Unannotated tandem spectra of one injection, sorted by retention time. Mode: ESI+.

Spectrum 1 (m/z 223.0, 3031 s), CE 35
• 207.0 : 9999
• 208.0 : 2137
• 209.0 : 1053
• 210.0 : 236

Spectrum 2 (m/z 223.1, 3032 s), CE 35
• 207.1 : 9999
• 208.1 : 1848
• 209.1 : 792
• 210.0 : 252

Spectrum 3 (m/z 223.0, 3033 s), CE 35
• 207.1 : 9999
• 208.0 : 2165
• 209.0 : 904

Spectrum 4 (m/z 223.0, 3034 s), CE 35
• 207.0 : 9999
• 208.0 : 1838
• 209.0 : 879
• 210.0 : 210

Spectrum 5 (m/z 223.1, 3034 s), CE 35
• 207.1 : 9999
• 208.1 : 2014
• 209.0 : 807

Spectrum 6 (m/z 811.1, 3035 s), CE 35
• 737.1 : 9999
• 736.3 : 8066
• 680.1 : 6381
• 787.9 : 2060
• 722.6 : 1666
• 666.0 : 1112
• 788.7 : 905
• 738.1 : 812
• 793.9 : 770
• 681.0 : 751
• 801.8 : 644
• 793.0 : 562
• 728.0 : 513
• 789.5 : 318

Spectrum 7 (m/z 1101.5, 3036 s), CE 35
• 665.2 : 9999
• 1043.4 : 3222
• 666.4 : 3081
• 647.3 : 1959
• 1083.5 : 1755
• 1084.7 : 1426
• 892.3 : 1401
• 1044.4 : 1145
• 485.3 : 1091
• 607.3 : 826
• 486.2 : 681
• 648.5 : 677
• 834.3 : 623
• 893.4 : 426

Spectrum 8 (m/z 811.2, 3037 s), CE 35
• 737.1 : 9999
• 736.4 : 9438
• 680.1 : 6982
• 788.1 : 2629
• 722.6 : 1750
• 681.1 : 1345
• 793.2 : 1067
• 666.7 : 993
• 665.9 : 893
• 801.7 : 808
• 789.1 : 667
• 723.6 : 624
• 794.1 : 582
• 728.1 : 582

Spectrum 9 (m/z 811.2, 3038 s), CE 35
• 736.6 : 9999
• 680.1 : 5029
• 737.4 : 1915
• 788.2 : 1677
• 801.8 : 1204
• 681.0 : 1001
• 666.1 : 970
• 722.3 : 875
• 723.0 : 828
• 793.1 : 662
• 789.1 : 522
• 727.8 : 517
• 793.9 : 477
• 738.2 : 445

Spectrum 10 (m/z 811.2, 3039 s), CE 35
• 737.1 : 9999
• 736.3 : 8539
• 680.0 : 6591
• 788.1 : 2395
• 681.0 : 1538
• 722.5 : 1362
• 665.9 : 1095
• 793.5 : 1053
• 801.7 : 768
• 789.1 : 709
• 723.6 : 615
• 794.4 : 460
• 727.9 : 434
• 682.1 : 411

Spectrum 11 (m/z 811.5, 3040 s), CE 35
• 736.6 : 9999
• 680.5 : 2722
• 679.8 : 2203
• 737.5 : 1745
• 788.1 : 1468
• 801.7 : 954
• 723.1 : 936
• 666.0 : 754
• 793.2 : 554
• 722.3 : 482
• 794.1 : 319
• 802.5 : 280
• 681.6 : 264
• 308.2 : 252

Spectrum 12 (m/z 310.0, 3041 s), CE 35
• 282.0 : 9999
• 246.0 : 5473
• 267.9 : 5273
• 244.1 : 3049
• 245.1 : 2003
• 281.0 : 1839
• 247.1 : 1789
• 204.1 : 1695
• 202.1 : 1274
• 267.0 : 1011
• 268.9 : 984
• 177.0 : 832
• 282.9 : 825
• 203.1 : 783

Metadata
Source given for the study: Lotus japonicus
MS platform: LTQ-FT (Thermo Fisher Scientific)
Run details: tissue: flower; ecotype: MG-20; organism: Lotus japonicus
Study: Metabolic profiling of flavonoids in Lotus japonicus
